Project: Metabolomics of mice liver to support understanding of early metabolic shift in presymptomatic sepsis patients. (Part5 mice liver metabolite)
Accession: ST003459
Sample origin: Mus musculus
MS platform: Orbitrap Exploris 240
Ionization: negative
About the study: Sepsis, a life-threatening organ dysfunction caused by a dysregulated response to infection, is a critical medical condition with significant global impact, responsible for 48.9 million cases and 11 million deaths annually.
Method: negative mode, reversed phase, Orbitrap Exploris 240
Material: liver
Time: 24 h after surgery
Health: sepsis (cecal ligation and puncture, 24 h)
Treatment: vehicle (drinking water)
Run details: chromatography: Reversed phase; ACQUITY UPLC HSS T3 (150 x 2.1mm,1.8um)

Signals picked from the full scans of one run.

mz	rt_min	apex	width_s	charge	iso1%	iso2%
147.942	14.18	3.6e4	21	-	-	-
191.842	14.19	3.5e4	9	-	-	-
594.839	14.19	3.5e4	10	-	-	-
204.974	14.19	3.4e4	12	-	-	-
654.806	14.20	4.9e4	15	-	-	-
308.863	14.20	3.6e4	7	-	-	-
193.839	14.21	3.7e4	41	-	-	-
582.881	14.22	3.9e4	68	-	-	-
102.933	14.23	8.0e4	7	-	-	-
157.863	14.23	3.9e4	32	-	-	-
669.749	14.23	3.7e4	6	-	-	-
474.781	14.25	3.6e4	53	-	-	-
114.949	14.26	4.3e4	17	-	-	-
418.846	14.26	4.2e4	32	-	-	-
657.717	14.26	4.2e4	3	-	-	-
248.922	14.26	3.5e4	19	-	-	-
225.799	14.28	5.8e4	3	-	-	-
171.947	14.28	4.7e4	18	-	-	-
201.866	14.28	4.7e4	6	-	-	-
561.865	14.28	4.1e4	35	-	-	-
488.780	14.28	3.8e4	5	-	-	-
450.843	14.28	3.7e4	24	-	-	-
165.894	14.28	3.4e4	5	-	-	-
219.951	14.30	1.4e5	7	-	-	-
102.934	14.30	8.3e4	5	-	-	-
500.785	14.30	7.0e4	9	-	-	-
384.874	14.30	5.3e4	16	-	-	-
266.896	14.30	4.7e4	20	-	-	-
527.808	14.30	4.4e4	22	-	-	-
342.825	14.30	3.7e4	11	-	-	-
611.716	14.30	3.6e4	5	-	-	-
262.858	14.30	3.6e4	22	-	-	-
195.855	14.30	3.6e4	13	-	-	-
292.883	14.30	3.6e4	13	-	-	-
244.884	14.30	3.6e4	16	-	-	-
426.829	14.30	3.4e4	13	-	-	-
159.887	14.31	3.4e4	15	-	-	-
522.777	14.31	3.4e4	9	-	-	-
519.778	14.32	3.9e4	26	-	-	-
517.779	14.32	3.8e4	5	-	-	-
452.923	14.33	4.5e4	36	-	-	-
398.887	14.33	4.0e4	8	-	-	-
512.830	14.33	3.3e4	8	-	-	-
233.890	14.34	3.8e4	11	-	-	-
173.876	14.34	3.7e4	11	-	-	-
134.875	14.34	3.6e4	9	-	-	-
754.741	14.35	3.5e4	4	-	-	-
306.908	14.35	3.4e4	5	-	-	-
327.906	14.36	3.9e4	7	-	-	-
102.934	14.37	6.8e4	11	-	-	-
503.156	14.37	6.3e4	16	-	-	-
358.841	14.37	4.3e4	48	-	-	-
579.813	14.37	3.9e4	14	-	-	-
350.858	14.37	3.7e4	18	-	-	-
432.182	14.37	3.6e4	9	-	-	-
162.934	14.38	4.3e4	27	-	-	-
597.790	14.38	3.8e4	16	-	-	-
487.170	14.40	7.4e4	13	-	-	-
565.097	14.40	3.5e4	10	-	-	-
501.155	14.40	3.5e4	12	-	-	-
306.925	14.40	3.5e4	18	-	-	-
542.180	14.40	3.3e4	9	-	-	-
464.164	14.41	2.2e5	14	1	28	41
470.198	14.41	7.7e4	12	-	-	-
712.459	14.41	6.7e4	9	-	-	-
473.191	14.41	6.6e4	13	-	-	-
365.884	14.41	4.0e4	22	-	-	-
84.991	14.41	3.9e4	12	-	-	-
136.872	14.42	3.6e4	7	-	-	-
455.786	14.42	3.6e4	16	-	-	-
344.864	14.42	3.6e4	6	-	-	-
402.163	14.43	1.2e5	7	1	36	35
456.132	14.43	9.9e4	13	-	-	-
440.155	14.43	7.6e4	9	-	-	-
446.103	14.43	6.5e4	11	-	-	-
575.126	14.43	5.6e4	16	-	-	-
553.876	14.43	5.3e4	106	-	-	-
309.857	14.43	4.6e4	130	-	-	-
419.240	14.43	4.1e4	9	-	-	-
172.830	14.43	3.9e4	7	-	-	-
425.170	14.44	2.2e5	9	1	27	-
383.190	14.44	1.9e5	7	-	-	-
454.135	14.44	1.6e5	14	-	-	-
450.184	14.44	1.3e5	13	-	-	-
201.866	14.44	6.2e4	7	-	-	-
304.915	14.44	6.0e4	5	-	-	-
507.876	14.44	4.5e4	40	-	-	-
491.183	14.44	4.3e4	9	-	-	-
452.181	14.44	4.2e4	13	-	-	-
410.198	14.44	4.2e4	11	-	-	-
165.894	14.44	4.1e4	4	-	-	-
407.879	14.44	3.6e4	17	-	-	-
538.187	14.44	3.6e4	7	-	-	-
187.098	14.44	3.5e4	9	-	-	-
460.213	14.45	1.8e5	12	-	-	-
633.167	14.45	6.9e4	12	-	-	-
442.152	14.45	4.0e4	10	-	-	-
262.858	14.45	3.8e4	7	-	-	-
472.197	14.45	3.5e4	5	-	-	-
535.807	14.45	3.4e4	7	-	-	-
184.890	14.46	4.3e4	28	-	-	-
444.879	14.46	4.0e4	6	-	-	-
477.141	14.46	3.4e4	6	-	-	-
444.106	14.47	5.7e4	16	-	-	-
617.768	14.47	4.4e4	4	-	-	-
339.807	14.47	4.4e4	4	-	-	-
182.902	14.47	4.2e4	31	-	-	-
340.203	14.47	3.4e4	7	-	-	-
157.881	14.47	3.4e4	7	-	-	-
445.239	14.48	5.8e4	15	-	-	-
367.877	14.48	3.5e4	11	-	-	-
461.216	14.49	5.0e4	16	-	-	-
527.808	14.49	4.2e4	8	-	-	-
136.872	14.50	4.6e4	16	-	-	-
357.922	14.50	4.6e4	49	-	-	-
426.829	14.50	4.2e4	11	-	-	-
159.887	14.50	3.9e4	13	-	-	-
147.939	14.50	3.7e4	10	-	-	-
495.792	14.50	3.4e4	5	-	-	-
235.827	14.52	3.3e4	3	-	-	-
102.934	14.53	6.7e4	15	-	-	-
218.952	14.53	4.7e4	9	-	-	-
199.887	14.53	3.4e4	12	-	-	-
544.818	14.56	3.8e4	11	-	-	-
550.799	14.56	3.7e4	4	-	-	-
246.908	14.56	3.4e4	8	-	-	-
325.907	14.58	3.4e4	20	-	-	-
498.851	14.60	3.3e4	9	-	-	-
594.838	14.62	4.0e4	13	-	-	-
233.890	14.62	3.7e4	9	-	-	-
178.904	14.62	3.4e4	11	-	-	-
611.717	14.63	3.4e4	5	-	-	-
793.691	14.64	4.9e4	13	-	-	-
154.974	14.64	3.6e4	28	-	-	-
384.874	14.65	4.5e4	9	-	-	-
189.940	14.65	3.5e4	14	-	-	-
86.947	14.65	3.4e4	6	-	-	-
172.830	14.66	3.4e4	14	-	-	-
89.941	14.67	3.8e4	13	-	-	-
450.843	14.67	3.5e4	6	-	-	-
437.814	14.67	3.4e4	13	-	-	-
250.884	14.67	3.4e4	14	-	-	-
102.942	14.68	3.6e4	7	-	-	-
309.857	14.69	4.2e4	10	-	-	-
340.203	14.69	3.5e4	8	-	-	-
690.750	14.69	3.4e4	8	-	-	-
624.754	14.69	3.4e4	22	-	-	-
157.881	14.70	3.5e4	9	-	-	-
644.850	14.72	3.6e4	5	-	-	-
308.863	14.72	3.4e4	3	-	-	-
579.813	14.74	4.1e4	14	-	-	-
355.849	14.74	3.4e4	9	-	-	-
464.803	14.75	3.7e4	18	-	-	-
89.941	14.76	5.4e4	9	-	-	-
155.897	14.76	3.4e4	10	-	-	-
466.795	14.77	4.1e4	8	-	-	-
306.908	14.77	3.8e4	13	-	-	-
199.887	14.77	3.8e4	9	-	-	-
367.877	14.78	3.9e4	15	-	-	-
319.890	14.78	3.4e4	9	-	-	-
539.825	14.79	3.7e4	7	-	-	-
318.799	14.79	3.4e4	12	-	-	-
224.909	14.80	3.8e4	17	-	-	-
532.810	14.80	3.4e4	9	-	-	-
500.784	14.81	2.1e5	3	-	-	-
219.951	14.81	1.5e5	33	-	-	-
527.808	14.81	1.1e5	5	-	-	-
132.923	14.81	9.7e4	3	-	-	-
199.851	14.81	9.4e4	6	-	-	-
597.790	14.81	6.2e4	15	-	-	-
466.834	14.81	3.5e4	7	-	-	-
518.832	14.82	4.0e4	5	-	-	-
398.887	14.82	3.6e4	9	-	-	-
135.895	14.82	3.5e4	5	-	-	-
228.897	14.84	3.7e4	21	-	-	-
178.949	14.84	3.4e4	6	-	-	-
158.893	14.84	3.4e4	4	-	-	-
522.776	14.86	3.5e4	6	-	-	-
343.893	14.86	3.4e4	14	-	-	-
102.934	14.87	1.1e5	12	-	-	-
172.894	14.87	4.0e4	25	-	-	-
437.814	14.89	3.4e4	9	-	-	-
579.813	14.93	4.0e4	6	-	-	-
754.077	14.93	3.6e4	5	-	-	-
230.905	14.93	3.5e4	13	-	-	-
312.836	14.94	5.9e4	9	-	-	-
86.947	14.95	3.5e4	12	-	-	-
